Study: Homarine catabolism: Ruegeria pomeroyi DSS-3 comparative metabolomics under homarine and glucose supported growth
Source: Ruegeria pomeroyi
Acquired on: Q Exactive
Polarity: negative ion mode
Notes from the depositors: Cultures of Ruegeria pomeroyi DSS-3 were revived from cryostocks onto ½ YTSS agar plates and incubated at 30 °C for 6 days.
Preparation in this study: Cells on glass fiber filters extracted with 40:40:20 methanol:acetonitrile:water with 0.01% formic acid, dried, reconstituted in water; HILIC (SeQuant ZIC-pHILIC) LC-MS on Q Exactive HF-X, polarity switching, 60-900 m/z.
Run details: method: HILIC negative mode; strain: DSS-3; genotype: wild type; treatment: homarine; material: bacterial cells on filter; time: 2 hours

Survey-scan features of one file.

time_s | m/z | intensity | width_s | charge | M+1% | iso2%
1431 | 228.0887 | 1.8e5 | 34 | - | - | -
1431 | 61.1153 | 1.7e5 | 28 | - | - | -
1431 | 164.0821 | 1.4e5 | 55 | - | - | -
1431 | 137.0711 | 8.8e4 | 26 | - | - | -
1431 | 146.0459 | 6.7e4 | 6 | - | - | -
1431 | 123.0665 | 6.5e4 | 25 | - | - | -
1431 | 113.0232 | 6.4e4 | 24 | - | - | -
1431 | 105.0320 | 5.5e4 | 10 | - | - | -
1432 | 101.0232 | 3.6e5 | 29 | - | - | -
1432 | 121.0283 | 1.4e5 | 21 | - | - | -
1432 | 176.0652 | 9.9e4 | 25 | - | - | -
1432 | 114.0549 | 7.2e4 | 20 | - | - | -
1432 | 154.9588 | 6.9e4 | 13 | - | - | -
1432 | 119.0433 | 6.2e4 | 10 | - | - | -
1433 | 232.0838 | 1.9e5 | 78 | - | - | -
1433 | 234.0630 | 7.6e4 | 16 | - | - | -
1433 | 75.0188 | 7.3e4 | 19 | - | - | -
1433 | 149.0711 | 6.4e4 | 10 | - | - | -
1433 | 150.0493 | 5.6e4 | 11 | - | - | -
1434 | 179.0647 | 9.0e4 | 10 | - | - | -
1434 | 196.0624 | 6.3e4 | 7 | - | - | -
1434 | 215.0683 | 6.2e4 | 7 | - | - | -
1435 | 115.0025 | 8.2e4 | 24 | - | - | -
1435 | 195.0883 | 7.6e4 | 21 | - | - | -
1435 | 141.0490 | 7.5e4 | 16 | - | - | -
1436 | 112.0029 | 4.3e5 | 12 | - | - | -
1436 | 147.0303 | 2.7e5 | 80 | - | - | -
1436 | 70.0286 | 8.7e4 | 5 | - | - | -
1436 | 152.0344 | 8.2e4 | 21 | - | - | -
1436 | 157.0114 | 7.9e4 | 29 | - | - | -
1436 | 130.0499 | 7.8e4 | 8 | - | - | -
1436 | 167.0647 | 7.0e4 | 15 | - | - | -
1436 | 81.0082 | 5.5e4 | 8 | - | - | -
1437 | 244.0840 | 1.2e5 | 65 | - | - | -
1437 | 229.0728 | 8.1e4 | 33 | - | - | -
1437 | 264.0738 | 7.7e4 | 10 | - | - | -
1438 | 185.0462 | 1.2e5 | 77 | - | - | -
1438 | 158.0461 | 1.0e5 | 71 | - | - | -
1439 | 235.0835 | 1.3e5 | 68 | - | - | -
1439 | 246.0996 | 1.2e5 | 55 | - | - | -
1439 | 143.0354 | 1.1e5 | 35 | - | - | -
1439 | 224.0674 | 7.3e4 | 5 | - | - | -
1439 | 166.9565 | 6.1e4 | 7 | - | - | -
1440 | 218.0680 | 1.7e5 | 53 | - | - | -
1440 | 160.0620 | 1.5e5 | 30 | - | - | -
1440 | 117.0447 | 1.1e5 | 13 | - | - | -
1440 | 185.0563 | 9.3e4 | 11 | - | - | -
1440 | 144.9746 | 5.0e4 | 17 | - | - | -
1441 | 188.0572 | 2.0e5 | 68 | - | - | -
1441 | 201.0776 | 2.0e5 | 57 | - | - | -
1441 | 108.0443 | 1.3e5 | 61 | - | - | -
1441 | 174.0301 | 1.0e5 | 18 | - | - | -
1441 | 79.0164 | 9.2e4 | 7 | - | - | -
1441 | 140.0537 | 7.6e4 | 24 | - | - | -
1441 | 226.0475 | 7.4e4 | 9 | - | - | -
1441 | 274.0948 | 6.9e4 | 13 | - | - | -
1441 | 155.0564 | 6.4e4 | 10 | - | - | -
1442 | 74.9926 | 2.0e5 | 38 | - | - | -
1442 | 173.0825 | 1.8e5 | 36 | - | - | -
1442 | 200.0573 | 1.3e5 | 97 | - | - | -
1442 | 259.0950 | 8.2e4 | 17 | - | - | -
1442 | 201.0412 | 7.4e4 | 37 | - | - | -
1442 | 158.0716 | 6.9e4 | 14 | - | - | -
1442 | 124.0587 | 6.0e4 | 12 | - | - | -
1443 | 94.0116 | 8.0e4 | 6 | - | - | -
1443 | 275.0900 | 7.0e4 | 9 | - | - | -
1443 | 194.0677 | 6.9e4 | 12 | - | - | -
1443 | 190.0808 | 4.9e4 | 7 | - | - | -
1444 | 172.0509 | 1.7e5 | 78 | - | - | -
1444 | 262.0946 | 8.3e4 | 11 | - | - | -
1445 | 177.0774 | 3.3e5 | 101 | - | - | -
1445 | 103.0290 | 9.5e4 | 55 | - | - | -
1445 | 216.0524 | 7.3e4 | 21 | - | - | -
1445 | 87.0188 | 3.2e5 | 24 | - | - | -
1445 | 137.0540 | 2.0e5 | 30 | - | - | -
1445 | 135.0383 | 1.4e5 | 24 | - | - | -
1445 | 136.0394 | 9.1e4 | 28 | - | - | -
1445 | 103.0389 | 9.0e4 | 30 | - | - | -
1445 | 136.9983 | 7.5e4 | 8 | - | - | -
1446 | 175.0254 | 6.8e4 | 10 | - | - | -
1446 | 234.0995 | 6.5e4 | 9 | - | - | -
1446 | 78.9578 | 6.1e4 | 11 | - | - | -
1446 | 211.0468 | 5.2e4 | 7 | - | - | -
1447 | 136.0142 | 2.0e5 | 32 | - | - | -
1447 | 124.9982 | 9.5e4 | 48 | - | - | -
1447 | 247.0837 | 8.5e4 | 6 | - | - | -
1447 | 215.0682 | 5.7e4 | 7 | - | - | -
1448 | 137.0458 | 3.3e5 | 18 | - | - | -
1448 | 117.0197 | 1.9e5 | 38 | - | - | -
1448 | 106.0160 | 1.5e5 | 32 | - | - | -
1448 | 199.0620 | 1.2e5 | 52 | - | - | -
1448 | 174.0777 | 8.5e4 | 60 | - | - | -
1448 | 290.0896 | 7.7e4 | 7 | - | - | -
1448 | 250.0947 | 6.9e4 | 13 | - | - | -
1449 | 116.0243 | 4.2e5 | 65 | - | - | -
1449 | 192.0409 | 1.8e5 | 14 | - | - | -
1449 | 192.0773 | 1.7e5 | 8 | - | - | -
1449 | 99.0552 | 1.4e5 | 80 | - | - | -
1449 | 152.0821 | 1.1e5 | 7 | - | - | -
1449 | 251.0785 | 8.9e4 | 28 | - | - | -
